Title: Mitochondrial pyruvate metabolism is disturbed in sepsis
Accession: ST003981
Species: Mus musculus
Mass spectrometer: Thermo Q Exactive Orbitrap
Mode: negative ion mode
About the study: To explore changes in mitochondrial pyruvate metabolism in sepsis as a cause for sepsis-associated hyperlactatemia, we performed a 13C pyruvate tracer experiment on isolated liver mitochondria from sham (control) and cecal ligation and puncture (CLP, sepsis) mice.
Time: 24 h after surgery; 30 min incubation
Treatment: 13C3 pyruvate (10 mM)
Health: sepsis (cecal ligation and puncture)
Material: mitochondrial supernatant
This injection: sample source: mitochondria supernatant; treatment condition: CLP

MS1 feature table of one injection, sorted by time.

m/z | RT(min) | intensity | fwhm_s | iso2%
224.092 | 24.06 | 2.4e6 | 16 | -
324.141 | 24.06 | 1.7e6 | 14 | -
537.318 | 24.06 | 1.6e6 | 11 | -
114.092 | 24.06 | 1.5e6 | 25 | -
243.136 | 24.06 | 1.4e6 | 15 | -
354.190 | 24.06 | 1.3e6 | 17 | -
264.123 | 24.06 | 6.7e5 | 14 | -
280.154 | 24.06 | 6.1e5 | 77 | -
582.449 | 24.06 | 5.3e5 | 17 | -
97.066 | 24.06 | 5.1e5 | 18 | -
316.138 | 24.06 | 3.6e5 | 82 | -
501.281 | 24.06 | 3.1e5 | 14 | -
274.201 | 24.06 | 2.2e6 | 17 | -
557.344 | 24.06 | 9.6e5 | 16 | -
157.050 | 24.06 | 3.2e5 | 17 | -
527.333 | 24.07 | 6.6e5 | 15 | -
242.151 | 24.08 | 5.0e5 | 6 | -
596.428 | 24.08 | 3.7e5 | 15 | -
453.216 | 24.09 | 5.7e5 | 17 | -
275.204 | 24.09 | 4.2e5 | 16 | -
513.354 | 24.10 | 1.1e6 | 13 | -
242.154 | 24.10 | 3.5e5 | 12 | -
324.191 | 24.11 | 7.8e5 | 14 | -
413.301 | 24.11 | 3.7e5 | 44 | -
330.146 | 24.13 | 4.6e5 | 13 | -
209.067 | 24.14 | 4.4e6 | 132 | -
270.206 | 24.14 | 1.8e6 | 15 | -
271.084 | 24.14 | 1.1e6 | 76 | -
247.154 | 24.14 | 4.5e5 | 14 | -
199.108 | 24.14 | 3.6e5 | 13 | -
199.097 | 24.14 | 3.5e5 | 10 | -
380.246 | 24.14 | 3.2e5 | 10 | -
330.227 | 24.16 | 1.8e6 | 17 | -
524.333 | 24.16 | 3.5e5 | 4 | -
494.333 | 24.16 | 3.4e5 | 14 | -
270.087 | 24.17 | 1.5e6 | 132 | -
251.131 | 24.17 | 6.2e5 | 14 | -
167.091 | 24.17 | 3.3e5 | 19 | -
302.196 | 24.20 | 2.2e6 | 73 | -
281.186 | 24.20 | 1.2e6 | 34 | -
117.925 | 24.21 | 3.2e5 | 566 | -
521.323 | 24.22 | 1.6e6 | 17 | -
199.134 | 24.22 | 1.2e6 | 23 | -
326.159 | 24.22 | 8.4e5 | 32 | -
343.185 | 24.23 | 3.4e5 | 32 | -
227.142 | 24.24 | 2.0e6 | 3 | -
491.273 | 24.24 | 1.1e6 | 13 | -
497.359 | 24.24 | 1.1e6 | 17 | -
226.137 | 24.25 | 3.2e6 | 3 | -
226.153 | 24.25 | 1.3e6 | 3 | -
437.221 | 24.25 | 1.1e6 | 4 | -
239.077 | 24.25 | 3.3e5 | 18 | -
116.928 | 24.26 | 1.1e7 | 42 | -
469.291 | 24.26 | 9.9e6 | 13 | 4
467.275 | 24.26 | 3.6e5 | 16 | -
100.934 | 24.27 | 1.0e7 | 432 | -
284.102 | 24.27 | 6.9e5 | 23 | -
271.173 | 24.27 | 6.9e5 | 28 | -
436.218 | 24.27 | 7.4e6 | 14 | -
126.129 | 24.27 | 1.9e6 | 18 | -
297.180 | 24.27 | 1.7e6 | 18 | -
541.349 | 24.27 | 1.1e6 | 35 | -
513.318 | 24.27 | 3.9e5 | 36 | -
129.111 | 24.27 | 3.6e5 | 14 | -
501.281 | 24.27 | 3.5e5 | 11 | -
313.183 | 24.27 | 3.5e5 | 16 | -
492.277 | 24.27 | 3.2e5 | 6 | -
455.311 | 24.28 | 1.3e6 | 17 | -
309.150 | 24.28 | 8.7e5 | 19 | -
724.412 | 24.28 | 7.6e5 | 13 | -
553.312 | 24.28 | 6.2e5 | 14 | -
522.326 | 24.28 | 5.2e5 | 15 | -
497.286 | 24.28 | 4.4e5 | 33 | -
415.243 | 24.28 | 3.6e5 | 18 | -
326.068 | 24.29 | 1.8e6 | 14 | -
227.142 | 24.30 | 3.3e6 | 15 | -
322.131 | 24.30 | 1.3e6 | 23 | -
652.490 | 24.30 | 1.2e6 | 17 | -
242.134 | 24.30 | 5.6e5 | 5 | -
438.215 | 24.30 | 5.1e5 | 17 | -
456.305 | 24.30 | 5.0e5 | 13 | -
75.034 | 24.30 | 4.8e5 | 14 | -
509.323 | 24.30 | 4.6e5 | 22 | -
298.184 | 24.30 | 4.3e5 | 14 | -
570.339 | 24.30 | 3.8e5 | 18 | -
228.148 | 24.31 | 4.5e6 | 17 | -
128.108 | 24.31 | 4.2e6 | 19 | -
270.170 | 24.31 | 3.7e6 | 35 | -
182.155 | 24.31 | 2.7e6 | 17 | -
523.339 | 24.31 | 1.7e6 | 37 | -
493.327 | 24.31 | 7.0e5 | 22 | -
284.149 | 24.32 | 1.7e6 | 30 | -
406.207 | 24.32 | 7.4e5 | 18 | -
450.234 | 24.32 | 5.3e5 | 19 | -
264.118 | 24.32 | 4.4e5 | 21 | -
509.342 | 24.32 | 3.1e5 | 13 | -
525.354 | 24.33 | 2.3e6 | 30 | -
437.221 | 24.33 | 1.0e6 | 4 | -
311.121 | 24.33 | 8.9e5 | 15 | -
388.196 | 24.33 | 6.4e5 | 13 | -
